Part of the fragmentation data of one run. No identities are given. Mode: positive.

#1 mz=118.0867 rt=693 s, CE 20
-----
118.0860(100.0%)
72.0809(27.2%)
-----

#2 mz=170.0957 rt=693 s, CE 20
-----
124.0862(100.0%)
96.0681(27.6%)
109.0754(19.5%)
83.0605(14.5%)
-----

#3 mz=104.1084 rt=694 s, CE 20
-----
104.1073(100.0%)
-----

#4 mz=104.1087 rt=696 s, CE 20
-----
104.1075(100.0%)
-----

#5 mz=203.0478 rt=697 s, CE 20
-----
119.0173(100.0%)
-----

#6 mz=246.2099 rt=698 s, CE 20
-----
88.0751(100.0%)
-----

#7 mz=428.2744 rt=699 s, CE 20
-----
393.2387(100.0%)
313.2706(58.4%)
-----

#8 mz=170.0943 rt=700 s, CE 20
-----
124.0864(100.0%)
96.0682(36.9%)
83.0601(18.8%)
170.0918(17.8%)
109.0754(15.3%)
95.0606(12.4%)
97.0756(12.1%)
81.0456(9.5%)
-----

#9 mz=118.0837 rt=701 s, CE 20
-----
118.0856(100.0%)
-----

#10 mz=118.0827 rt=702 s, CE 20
-----
118.0857(100.0%)
-----

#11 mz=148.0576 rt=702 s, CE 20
-----
84.0444(100.0%)
-----

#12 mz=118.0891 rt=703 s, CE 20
-----
118.0868(100.0%)
-----

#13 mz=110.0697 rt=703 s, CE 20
-----
83.0604(100.0%)
82.0519(89.0%)
-----

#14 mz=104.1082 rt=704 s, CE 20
-----
104.1077(100.0%)
-----

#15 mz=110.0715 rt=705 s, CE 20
-----
110.0710(100.0%)
83.0608(87.7%)
-----

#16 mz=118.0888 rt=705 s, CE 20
-----
118.0863(100.0%)
-----

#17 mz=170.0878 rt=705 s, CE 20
-----
124.0862(100.0%)
96.0685(47.2%)
109.0758(33.5%)
170.0898(25.0%)
83.0603(17.9%)
97.0756(15.8%)
95.0601(14.5%)
-----

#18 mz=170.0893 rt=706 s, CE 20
-----
124.0867(100.0%)
96.0681(73.0%)
95.0599(38.4%)
109.0761(33.3%)
83.0602(32.5%)
170.0922(30.3%)
126.1021(14.5%)
125.0908(14.1%)
-----

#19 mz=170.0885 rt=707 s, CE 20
-----
124.0863(100.0%)
96.0683(59.8%)
170.0901(25.2%)
109.0756(25.1%)
83.0604(19.7%)
97.0749(15.5%)
95.0604(14.2%)
-----

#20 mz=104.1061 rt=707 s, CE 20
-----
104.1075(100.0%)
-----

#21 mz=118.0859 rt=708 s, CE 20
-----
118.0852(100.0%)
-----

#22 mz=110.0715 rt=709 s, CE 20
-----
82.0528(100.0%)
-----

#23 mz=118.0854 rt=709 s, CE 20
-----
118.0862(100.0%)
-----

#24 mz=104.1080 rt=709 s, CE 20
-----
104.1071(100.0%)
-----

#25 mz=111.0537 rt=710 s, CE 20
-----
82.0525(100.0%)
83.0605(99.6%)
111.0546(89.5%)
-----

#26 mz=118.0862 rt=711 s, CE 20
-----
118.0858(100.0%)
-----

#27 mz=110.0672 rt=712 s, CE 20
-----
83.0611(100.0%)
-----

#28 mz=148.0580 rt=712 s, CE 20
-----
84.0442(100.0%)
102.0547(29.3%)
-----

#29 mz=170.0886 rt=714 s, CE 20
-----
96.0685(100.0%)
124.0862(99.0%)
170.0911(63.8%)
109.0761(45.0%)
83.0600(24.0%)
97.0769(24.0%)
95.0602(21.0%)
126.1015(13.4%)
-----

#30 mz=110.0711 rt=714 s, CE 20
-----
83.0601(100.0%)
110.0716(60.8%)
-----

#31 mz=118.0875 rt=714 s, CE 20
-----
118.0861(100.0%)
-----

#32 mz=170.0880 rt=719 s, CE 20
-----
124.0867(100.0%)
96.0682(86.9%)
170.0914(37.6%)
109.0761(33.3%)
95.0604(27.1%)
97.0765(26.6%)
83.0605(14.2%)
68.0492(11.2%)
125.0701(10.9%)
-----

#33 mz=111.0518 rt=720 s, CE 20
-----
82.0530(100.0%)
83.0608(75.3%)
111.0558(75.2%)
-----

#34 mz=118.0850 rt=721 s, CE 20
-----
118.0860(100.0%)
72.0816(27.0%)
-----

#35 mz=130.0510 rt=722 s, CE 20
-----
86.0975(100.0%)
-----

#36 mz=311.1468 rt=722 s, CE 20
-----
156.0758(100.0%)
110.0714(28.0%)
-----

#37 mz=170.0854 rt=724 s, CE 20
-----
96.0681(100.0%)
124.0865(67.8%)
109.0760(37.2%)
97.0751(27.8%)
95.0601(25.4%)
126.1023(22.1%)
83.0610(21.6%)
125.0715(9.7%)
-----

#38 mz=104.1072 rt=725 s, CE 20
-----
104.1078(100.0%)
-----

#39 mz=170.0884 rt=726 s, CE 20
-----
96.0681(100.0%)
124.0869(65.6%)
109.0759(51.0%)
170.0915(46.1%)
95.0611(26.2%)
83.0604(21.3%)
97.0753(16.6%)
126.1015(13.5%)
125.0710(10.6%)
-----

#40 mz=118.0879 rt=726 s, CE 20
-----
118.0863(100.0%)
-----

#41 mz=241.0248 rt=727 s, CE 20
-----
120.0112(100.0%)
74.0237(91.5%)
151.9826(80.3%)
122.0272(59.7%)
74.0057(32.1%)
-----

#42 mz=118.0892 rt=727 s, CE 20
-----
118.0862(100.0%)
-----

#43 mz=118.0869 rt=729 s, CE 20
-----
118.0857(100.0%)
-----

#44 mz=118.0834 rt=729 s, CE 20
-----
118.0863(100.0%)
-----

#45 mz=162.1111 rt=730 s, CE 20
-----
162.1107(100.0%)
-----

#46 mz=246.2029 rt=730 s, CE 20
-----
246.2048(100.0%)
88.0762(36.5%)
-----

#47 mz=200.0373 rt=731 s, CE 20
-----
98.9749(100.0%)
-----

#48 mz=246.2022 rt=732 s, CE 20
-----
246.2056(100.0%)
88.0752(35.5%)
228.1932(17.4%)
-----

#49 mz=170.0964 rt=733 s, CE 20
-----
96.0684(100.0%)
124.0866(44.0%)
109.0759(42.5%)
95.0602(23.5%)
97.0755(18.9%)
126.1017(18.6%)
83.0612(10.6%)
68.0490(7.7%)
125.0702(7.1%)
-----

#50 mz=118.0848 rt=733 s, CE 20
-----
118.0860(100.0%)
-----

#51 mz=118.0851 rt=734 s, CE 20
-----
118.0861(100.0%)
-----

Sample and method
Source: Homo sapiens
Acquired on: Bruker Impact II QqTOF
Clinical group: compensated NAFLD-related cirrhosis
Method: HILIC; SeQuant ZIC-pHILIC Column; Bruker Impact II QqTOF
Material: serum
Sample: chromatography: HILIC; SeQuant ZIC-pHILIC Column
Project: Cirrhosis-related metabolomics study
